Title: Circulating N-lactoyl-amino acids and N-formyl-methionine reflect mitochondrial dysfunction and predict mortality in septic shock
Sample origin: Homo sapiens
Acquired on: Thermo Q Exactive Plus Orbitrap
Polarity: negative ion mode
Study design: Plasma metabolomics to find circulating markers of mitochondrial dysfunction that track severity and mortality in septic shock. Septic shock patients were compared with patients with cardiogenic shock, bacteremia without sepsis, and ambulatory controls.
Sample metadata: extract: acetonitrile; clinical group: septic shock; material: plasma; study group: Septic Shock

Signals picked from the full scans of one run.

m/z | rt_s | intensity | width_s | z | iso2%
167.021 | 390 | 2.1e5 | 16 | - | -
93.010 | 390 | 1.4e5 | 25 | - | -
365.988 | 390 | 8.7e4 | 6 | - | -
232.979 | 390 | 7.0e4 | 9 | - | -
130.087 | 390 | 6.5e4 | 22 | - | -
87.020 | 390 | 5.7e4 | 23 | - | -
139.026 | 390 | 4.5e4 | 10 | - | -
208.935 | 390 | 2.8e4 | 5 | - | -
344.006 | 392 | 5.9e5 | 7 | - | -
274.105 | 392 | 1.7e5 | 6 | - | -
318.020 | 392 | 9.2e4 | 7 | - | -
92.026 | 392 | 7.3e4 | 22 | - | -
103.004 | 392 | 6.4e4 | 22 | - | -
115.015 | 392 | 3.1e4 | 17 | - | -
83.014 | 392 | 2.8e4 | 10 | - | -
178.963 | 393 | 7.5e5 | 6 | - | -
282.948 | 393 | 3.1e5 | 9 | - | -
433.002 | 393 | 1.8e5 | 5 | - | -
236.078 | 393 | 1.3e5 | 9 | - | -
106.059 | 393 | 4.0e4 | 19 | - | -
108.020 | 393 | 3.9e4 | 16 | - | -
158.935 | 393 | 3.5e4 | 6 | - | -
172.998 | 393 | 3.4e4 | 9 | - | -
265.075 | 393 | 3.1e4 | 17 | - | -
97.960 | 394 | 6.6e5 | 5 | - | -
238.892 | 394 | 6.2e5 | 5 | - | -
88.988 | 394 | 5.7e5 | 6 | - | -
260.873 | 394 | 5.7e5 | 6 | - | -
73.030 | 394 | 5.5e5 | 13 | - | -
336.859 | 394 | 5.1e5 | 5 | - | -
411.020 | 394 | 3.0e5 | 5 | 1 | -
358.841 | 394 | 2.7e5 | 5 | - | -
218.905 | 394 | 2.7e5 | 5 | - | -
342.877 | 394 | 2.5e5 | 6 | - | -
380.823 | 394 | 2.2e5 | 5 | - | -
402.805 | 394 | 2.1e5 | 6 | - | -
312.823 | 394 | 1.6e5 | 26 | - | -
111.009 | 394 | 1.2e5 | 24 | - | -
120.938 | 394 | 1.1e5 | 5 | - | -
484.808 | 394 | 1.0e5 | 5 | - | -
136.953 | 394 | 1.0e5 | 5 | - | -
632.205 | 394 | 9.8e4 | 5 | - | -
227.104 | 394 | 9.2e4 | 9 | - | -
142.051 | 394 | 8.5e4 | 5 | - | -
134.916 | 394 | 8.4e4 | 6 | - | -
180.943 | 394 | 7.0e4 | 5 | - | -
574.933 | 394 | 6.0e4 | 5 | - | -
276.847 | 394 | 5.9e4 | 5 | - | -
240.887 | 394 | 5.6e4 | 6 | - | -
95.952 | 394 | 4.4e4 | 5 | - | -
566.811 | 394 | 3.1e4 | 5 | - | -
126.020 | 394 | 2.7e4 | 17 | - | -
173.009 | 395 | 7.8e5 | 11 | - | -
190.036 | 395 | 6.5e5 | 6 | - | -
149.009 | 395 | 1.9e5 | 6 | - | -
166.015 | 395 | 1.3e5 | 9 | - | -
454.984 | 395 | 1.0e5 | 7 | - | -
382.869 | 395 | 8.7e4 | 6 | - | -
143.915 | 395 | 8.1e4 | 12 | - | -
424.880 | 395 | 8.0e4 | 6 | - | -
199.170 | 395 | 4.2e4 | 21 | - | -
92.043 | 395 | 4.2e4 | 10 | - | -
210.972 | 395 | 4.1e4 | 6 | - | -
110.025 | 395 | 4.0e4 | 16 | - | -
464.872 | 395 | 4.0e4 | 6 | - | -
596.915 | 395 | 3.9e4 | 6 | - | -
281.249 | 395 | 3.3e4 | 15 | - | -
355.089 | 395 | 3.3e4 | 7 | - | -
244.113 | 395 | 2.9e4 | 12 | - | -
213.079 | 395 | 2.7e4 | 17 | - | -
116.929 | 396 | 7.3e5 | 5 | - | -
194.906 | 396 | 5.2e5 | 5 | - | -
167.021 | 396 | 2.9e5 | 4 | - | -
240.938 | 396 | 2.2e5 | 9 | - | -
322.941 | 396 | 1.6e5 | 9 | - | -
306.910 | 396 | 1.0e5 | 9 | - | -
76.970 | 396 | 9.4e4 | 6 | - | -
388.913 | 396 | 8.5e4 | 9 | - | -
364.951 | 396 | 8.3e4 | 9 | - | -
195.906 | 396 | 8.1e4 | 5 | - | -
117.929 | 396 | 7.8e4 | 5 | - | -
106.041 | 396 | 5.4e4 | 18 | - | -
298.922 | 396 | 5.3e4 | 7 | - | -
224.906 | 396 | 5.3e4 | 7 | - | -
240.871 | 396 | 5.2e4 | 9 | - | -
199.007 | 396 | 4.7e4 | 14 | - | -
114.980 | 396 | 4.0e4 | 16 | - | -
338.915 | 396 | 2.8e4 | 6 | - | -
195.051 | 398 | 7.1e5 | 5 | - | -
182.032 | 398 | 4.8e5 | 22 | - | -
107.046 | 398 | 4.5e5 | 6 | - | -
145.062 | 398 | 3.7e5 | 6 | - | -
85.005 | 398 | 3.4e5 | 85 | - | -
165.040 | 398 | 2.8e5 | 6 | - | -
286.974 | 398 | 1.7e5 | 5 | - | -
166.984 | 398 | 1.6e5 | 6 | - | -
104.036 | 398 | 1.3e5 | 5 | - | -
147.041 | 398 | 1.1e5 | 4 | - | -
220.945 | 398 | 5.7e4 | 6 | - | -
99.926 | 398 | 3.4e4 | 14 | - | -
238.870 | 398 | 2.7e4 | 7 | - | -
85.030 | 399 | 4.6e5 | 10 | - | -
373.010 | 399 | 4.0e5 | 10 | - | -
203.068 | 399 | 2.8e5 | 5 | - | -
91.030 | 399 | 2.3e5 | 37 | - | -
175.025 | 399 | 2.2e5 | 5 | - | -
174.013 | 399 | 7.3e4 | 10 | - | -
134.018 | 399 | 7.3e4 | 12 | - | -
157.062 | 399 | 4.0e4 | 9 | - | -
156.005 | 399 | 3.1e4 | 16 | - | -
209.030 | 400 | 1.4e5 | 8 | - | -
347.003 | 401 | 5.6e5 | 23 | - | -
935.194 | 401 | 2.2e5 | 12 | - | -
143.082 | 403 | 6.5e5 | 6 | - | -
86.025 | 403 | 5.3e5 | 5 | - | -
114.056 | 403 | 4.6e5 | 6 | - | -
168.006 | 403 | 3.9e5 | 6 | - | -
625.114 | 403 | 3.1e5 | 5 | - | -
426.998 | 403 | 3.0e5 | 6 | - | -
87.032 | 403 | 2.1e5 | 5 | - | -
185.093 | 403 | 1.6e5 | 8 | - | -
201.088 | 403 | 1.6e5 | 7 | - | -
174.041 | 403 | 1.3e5 | 10 | - | -
159.114 | 404 | 8.3e5 | 6 | - | -
203.104 | 404 | 7.7e5 | 6 | - | -
989.104 | 404 | 6.8e5 | 5 | - | -
292.101 | 404 | 6.1e5 | 7 | - | -
82.259 | 404 | 5.5e5 | 6 | - | -
157.098 | 404 | 5.4e5 | 6 | - | -
77.298 | 404 | 5.0e5 | 6 | - | -
215.067 | 404 | 4.6e5 | 6 | - | -
505.040 | 404 | 4.6e5 | 5 | - | -
166.509 | 404 | 3.7e5 | 5 | - | -
244.001 | 404 | 3.6e5 | 5 | - | -
663.061 | 404 | 3.6e5 | 3 | - | -
169.976 | 404 | 3.5e5 | 5 | - | -
73.023 | 404 | 2.6e5 | 6 | - | -
86.024 | 404 | 2.2e5 | 11 | - | -
255.233 | 404 | 2.2e5 | 63 | - | -
171.077 | 404 | 1.4e5 | 7 | - | -
100.040 | 404 | 9.8e4 | 9 | - | -
643.104 | 405 | 5.1e5 | 17 | - | -
351.050 | 405 | 5.1e5 | 8 | - | -
369.060 | 405 | 4.6e5 | 9 | - | -
681.049 | 405 | 3.9e5 | 7 | - | -
337.021 | 405 | 3.5e5 | 6 | - | -
288.395 | 405 | 2.7e5 | 9 | - | -
116.072 | 405 | 1.2e5 | 33 | - | -
94.030 | 405 | 8.6e4 | 9 | - | -
366.986 | 406 | 2.6e5 | 16 | - | -
348.105 | 407 | 1.6e5 | 5 | - | -
115.076 | 407 | 1.2e5 | 248 | - | -
174.937 | 407 | 5.2e4 | 7 | - | -
391.009 | 408 | 2.8e5 | 11 | 1 | -
237.007 | 408 | 1.8e5 | 7 | - | -
348.999 | 408 | 1.3e5 | 19 | - | -
973.141 | 408 | 1.1e5 | 7 | - | -
98.956 | 408 | 7.9e4 | 6 | - | -
995.122 | 408 | 4.7e4 | 11 | - | -
205.035 | 409 | 4.3e5 | 20 | - | -
636.085 | 409 | 2.0e5 | 11 | 1 | -
644.107 | 409 | 1.3e5 | 15 | - | -
606.159 | 409 | 9.0e4 | 9 | - | -
957.175 | 409 | 7.9e4 | 12 | 1 | -
99.009 | 409 | 6.1e4 | 57 | - | -
607.132 | 409 | 5.5e4 | 11 | - | -
185.076 | 409 | 4.9e4 | 98 | - | -
936.197 | 409 | 4.0e4 | 8 | - | -
80.012 | 409 | 3.8e4 | 58 | - | -
123.048 | 409 | 3.5e4 | 38 | - | -
83.025 | 411 | 7.8e5 | 7 | - | -
307.078 | 411 | 1.2e5 | 6 | - | -
143.021 | 411 | 9.3e4 | 27 | - | -
219.015 | 411 | 6.2e4 | 8 | - | -
171.139 | 411 | 5.5e4 | 6 | - | -
336.051 | 411 | 5.2e4 | 24 | - | -
223.082 | 411 | 3.9e4 | 40 | - | -
281.249 | 411 | 3.5e4 | 31 | - | -
127.040 | 411 | 3.4e4 | 23 | - | -
493.078 | 411 | 3.4e4 | 8 | - | -
244.113 | 411 | 3.4e4 | 32 | - | -
103.042 | 411 | 3.1e4 | 6 | - | -
123.020 | 411 | 2.6e4 | 12 | - | -
111.009 | 412 | 5.2e5 | 5 | - | -
91.030 | 412 | 2.4e5 | 6 | - | -
305.063 | 412 | 2.4e5 | 5 | - | -
627.138 | 412 | 1.3e5 | 13 | 1 | -
235.046 | 412 | 9.2e4 | 8 | - | -
74.025 | 412 | 8.4e4 | 322 | - | -
291.144 | 412 | 6.3e4 | 12 | - | -
103.004 | 412 | 6.0e4 | 183 | - | -
649.120 | 412 | 5.3e4 | 13 | - | -
516.031 | 412 | 5.3e4 | 6 | - | -
174.013 | 412 | 5.0e4 | 19 | - | -
213.078 | 412 | 3.3e4 | 28 | - | -
161.009 | 412 | 2.9e4 | 8 | - | -
665.086 | 413 | 1.8e5 | 15 | 1 | -
272.071 | 413 | 1.6e5 | 13 | - | -
102.038 | 413 | 4.8e4 | 45 | - | -
256.236 | 413 | 3.6e4 | 19 | - | -
206.039 | 413 | 3.6e4 | 12 | - | -
449.153 | 414 | 8.1e5 | 6 | 1 | -
389.061 | 414 | 1.8e5 | 9 | - | -
106.041 | 414 | 7.5e4 | 252 | - | -
224.073 | 414 | 6.5e4 | 5 | - | -
335.036 | 414 | 4.2e4 | 20 | - | -
519.040 | 414 | 4.1e4 | 13 | - | -
538.014 | 414 | 3.6e4 | 11 | - | -
173.009 | 415 | 5.7e5 | 23 | - | -
392.132 | 415 | 1.3e5 | 6 | - | -
86.025 | 415 | 1.2e5 | 9 | - | -
238.093 | 415 | 7.3e4 | 354 | - | -
427.008 | 415 | 6.6e4 | 17 | - | -
434.018 | 415 | 5.4e4 | 19 | - | -
134.018 | 415 | 4.6e4 | 53 | - | -
658.068 | 415 | 4.2e4 | 18 | - | -
719.006 | 415 | 3.1e4 | 12 | - | -
103.022 | 415 | 3.0e4 | 136 | - | -
250.987 | 415 | 2.9e4 | 11 | - | -
312.823 | 416 | 1.7e5 | 229 | - | -
209.030 | 416 | 1.4e5 | 33 | - | -
143.035 | 416 | 5.5e4 | 125 | - | -
530.031 | 416 | 3.8e4 | 9 | - | -
527.023 | 416 | 3.7e4 | 9 | - | -
696.016 | 416 | 3.6e4 | 16 | - | -
207.015 | 416 | 3.4e4 | 12 | - | -
293.998 | 416 | 3.0e4 | 17 | - | -
194.027 | 416 | 2.8e4 | 17 | - | -
83.025 | 418 | 7.5e5 | 4 | - | -
335.048 | 418 | 4.7e5 | 32 | - | -
147.030 | 418 | 3.9e5 | 9 | - | -
196.976 | 418 | 1.8e5 | 6 | - | -
117.016 | 418 | 1.3e5 | 43 | - | -
703.032 | 418 | 1.1e5 | 15 | 1 | -
221.067 | 418 | 9.8e4 | 174 | - | -
725.016 | 418 | 6.1e4 | 17 | - | -
334.089 | 418 | 6.0e4 | 5 | - | -
503.162 | 418 | 4.7e4 | 6 | - | -
102.056 | 418 | 3.4e4 | 111 | - | -
671.102 | 418 | 3.3e4 | 10 | - | -
116.026 | 418 | 3.1e4 | 40 | - | -
73.030 | 419 | 5.8e5 | 130 | 1 | -
149.009 | 419 | 1.0e5 | 25 | - | -
687.068 | 419 | 9.3e4 | 17 | 1 | -
351.022 | 419 | 6.2e4 | 52 | - | -
159.030 | 419 | 3.2e4 | 85 | - | -
563.183 | 419 | 3.1e4 | 6 | - | -
226.976 | 419 | 2.8e4 | 11 | - | -
233.155 | 419 | 2.7e4 | 50 | - | -
190.036 | 420 | 3.6e5 | 24 | - | -
433.015 | 420 | 3.4e5 | 19 | - | -
357.029 | 420 | 2.3e5 | 40 | - | -
143.916 | 420 | 1.2e5 | 50 | - | -
448.990 | 420 | 1.2e5 | 23 | - | -
439.033 | 420 | 8.5e4 | 44 | - | -
515.018 | 420 | 7.5e4 | 19 | - | -
261.073 | 420 | 7.1e4 | 20 | - | -
373.003 | 420 | 6.9e4 | 46 | - | -
473.008 | 420 | 6.6e4 | 14 | - | -
247.057 | 420 | 6.1e4 | 8 | - | -
709.049 | 420 | 5.5e4 | 14 | - | -
240.007 | 420 | 5.3e4 | 16 | - | -
141.022 | 420 | 5.1e4 | 12 | - | -
731.032 | 420 | 4.0e4 | 16 | - | -
99.007 | 421 | 7.7e5 | 348 | - | -
83.025 | 421 | 7.4e5 | 112 | - | -
294.994 | 421 | 1.3e5 | 16 | - | -
315.050 | 421 | 9.2e4 | 19 | - | -
163.025 | 421 | 5.5e4 | 217 | - | -
470.971 | 421 | 4.9e4 | 15 | - | -
541.023 | 421 | 3.2e4 | 13 | - | -
230.078 | 421 | 2.7e4 | 28 | - | -
555.011 | 421 | 2.6e4 | 18 | - | -
97.030 | 421 | 2.6e4 | 10 | - | -
240.871 | 421 | 2.6e4 | 24 | - | -
227.087 | 422 | 5.4e4 | 180 | - | -
160.025 | 422 | 2.9e4 | 31 | - | -
343.973 | 424 | 1.3e5 | 18 | - | -
343.978 | 424 | 1.0e5 | 14 | - | -
425.998 | 424 | 8.4e4 | 35 | - | -
300.004 | 424 | 8.2e4 | 16 | - | -
177.040 | 424 | 5.6e4 | 213 | - | -
343.967 | 424 | 4.2e4 | 15 | - | -
236.024 | 424 | 4.2e4 | 20 | - | -
86.001 | 424 | 3.5e4 | 17 | - | -
307.152 | 424 | 3.1e4 | 6 | - | -
680.050 | 424 | 2.9e4 | 22 | - | -
590.005 | 424 | 2.6e4 | 26 | - | -
236.988 | 424 | 2.6e4 | 13 | - | -
137.036 | 425 | 1.1e5 | 54 | - | -
115.004 | 425 | 8.6e4 | 72 | - | -
145.014 | 425 | 6.2e4 | 31 | - | -
99.926 | 425 | 5.3e4 | 45 | - | -
103.921 | 425 | 3.4e4 | 15 | - | -
530.993 | 425 | 3.1e4 | 18 | - | -
248.023 | 425 | 2.9e4 | 17 | - | -
147.030 | 426 | 3.9e5 | 119 | 1 | -
320.062 | 426 | 2.3e5 | 6 | 1 | -
146.046 | 426 | 1.6e5 | 121 | - | -
126.017 | 426 | 8.8e4 | 284 | - | -
302.052 | 426 | 8.1e4 | 5 | - | -
521.035 | 426 | 3.7e4 | 34 | - | -
74.007 | 426 | 3.3e4 | 17 | - | -
135.030 | 427 | 5.0e5 | 115 | - | -
120.012 | 427 | 2.5e5 | 20 | - | -
91.030 | 427 | 2.4e5 | 109 | - | -
203.068 | 427 | 1.1e5 | 28 | - | -
411.043 | 427 | 7.7e4 | 116 | - | -
200.945 | 427 | 4.7e4 | 64 | - | -
141.023 | 427 | 4.6e4 | 65 | - | -
508.001 | 427 | 4.4e4 | 24 | - | -
253.032 | 427 | 3.9e4 | 33 | - | -
191.056 | 427 | 3.6e4 | 167 | - | -
276.973 | 427 | 2.8e4 | 37 | - | -
296.038 | 429 | 3.0e5 | 20 | 1 | 8
174.041 | 429 | 1.1e5 | 40 | - | -
151.984 | 429 | 6.4e4 | 20 | - | -
240.015 | 429 | 3.4e4 | 23 | - | -
240.001 | 429 | 3.0e4 | 20 | - | -
195.051 | 430 | 5.8e5 | 108 | 1 | -
165.040 | 430 | 2.3e5 | 144 | 1 | -
260.999 | 430 | 2.0e5 | 35 | 1 | 15
300.991 | 430 | 5.4e4 | 36 | - | -
158.989 | 430 | 4.6e4 | 51 | - | -
141.013 | 430 | 4.4e4 | 45 | - | -
349.089 | 430 | 3.9e4 | 6 | - | -
101.025 | 431 | 2.8e5 | 104 | - | -
202.120 | 431 | 5.1e4 | 14 | - | -
722.708 | 431 | 4.5e4 | 6 | 2 | -
270.943 | 434 | 4.7e4 | 65 | - | -
118.942 | 434 | 4.4e4 | 72 | - | -
410.988 | 434 | 4.2e4 | 58 | - | -
273.891 | 434 | 3.5e4 | 35 | - | -
723.708 | 434 | 3.1e4 | 12 | 2 | -
286.974 | 435 | 9.5e4 | 63 | - | -
328.028 | 435 | 2.8e4 | 44 | - | -
188.939 | 435 | 2.7e4 | 54 | - | -
380.958 | 435 | 2.6e4 | 56 | - | -
155.046 | 436 | 1.1e5 | 94 | - | -
455.007 | 436 | 7.3e4 | 69 | - | -
131.046 | 436 | 4.0e4 | 79 | - | -
154.062 | 438 | 6.9e5 | 49 | - | -
147.041 | 438 | 3.9e4 | 39 | - | -
104.036 | 439 | 4.3e4 | 90 | - | -
158.970 | 440 | 2.7e4 | 178 | - | -
149.045 | 442 | 3.6e4 | 83 | - | -
145.062 | 443 | 1.6e5 | 85 | - | -
328.985 | 443 | 1.1e5 | 59 | - | -
345.015 | 443 | 6.9e4 | 59 | - | -
182.989 | 443 | 5.7e4 | 69 | - | -
164.978 | 443 | 4.1e4 | 74 | - | -
215.033 | 443 | 3.1e4 | 86 | - | -
155.066 | 444 | 5.0e4 | 48 | - | -
246.981 | 445 | 2.7e5 | 69 | - | -
204.913 | 445 | 4.0e4 | 67 | - | -
358.976 | 445 | 3.5e4 | 54 | - | -
167.021 | 447 | 2.6e5 | 94 | - | -
100.986 | 447 | 2.3e5 | 284 | - | -
191.029 | 447 | 3.6e4 | 13 | - | -
220.887 | 447 | 3.1e4 | 130 | - | -
426.961 | 447 | 2.7e4 | 57 | - | -
263.013 | 448 | 1.2e5 | 108 | - | -
183.016 | 448 | 7.2e4 | 97 | - | -
302.948 | 448 | 5.9e4 | 58 | - | -
433.026 | 448 | 5.4e4 | 94 | - | -
112.015 | 448 | 3.2e4 | 164 | - | -
204.971 | 449 | 1.9e5 | 72 | - | -
107.046 | 449 | 1.2e5 | 87 | - | -
144.976 | 449 | 4.4e4 | 131 | - | -
352.946 | 449 | 3.6e4 | 59 | - | -
384.951 | 451 | 2.9e4 | 56 | - | -
665.216 | 452 | 3.0e4 | 8 | - | -
201.136 | 453 | 2.0e5 | 13 | 1 | -
368.976 | 453 | 4.2e4 | 54 | - | -
304.940 | 453 | 3.3e4 | 52 | - | -
180.952 | 455 | 4.4e4 | 112 | - | -
182.032 | 456 | 5.6e5 | 104 | - | -
139.026 | 456 | 6.9e4 | 99 | - | -
193.035 | 456 | 6.7e4 | 92 | - | -
191.029 | 456 | 3.9e4 | 30 | - | -
476.989 | 456 | 3.7e4 | 67 | - | -
114.980 | 457 | 4.8e4 | 299 | - | -
133.014 | 460 | 5.3e5 | 85 | - | -
181.010 | 462 | 5.4e5 | 284 | - | -
446.965 | 462 | 4.5e4 | 57 | - | -
310.903 | 462 | 3.9e4 | 72 | - | -
282.958 | 464 | 2.8e5 | 62 | - | -
380.935 | 465 | 8.0e4 | 52 | - | -
116.973 | 465 | 5.3e4 | 57 | - | -
278.987 | 465 | 2.8e4 | 114 | - | -
344.959 | 469 | 4.6e4 | 59 | - | -
273.883 | 469 | 2.7e4 | 78 | - | -
262.955 | 470 | 1.0e5 | 68 | - | -
462.938 | 470 | 2.7e4 | 53 | - | -
298.932 | 471 | 1.7e5 | 50 | - | -
364.961 | 471 | 1.2e5 | 57 | - | -
276.950 | 471 | 4.9e4 | 53 | - | -
342.896 | 471 | 3.3e4 | 48 | - | -
320.914 | 473 | 5.2e4 | 50 | - | -
260.976 | 474 | 3.0e5 | 322 | - | -
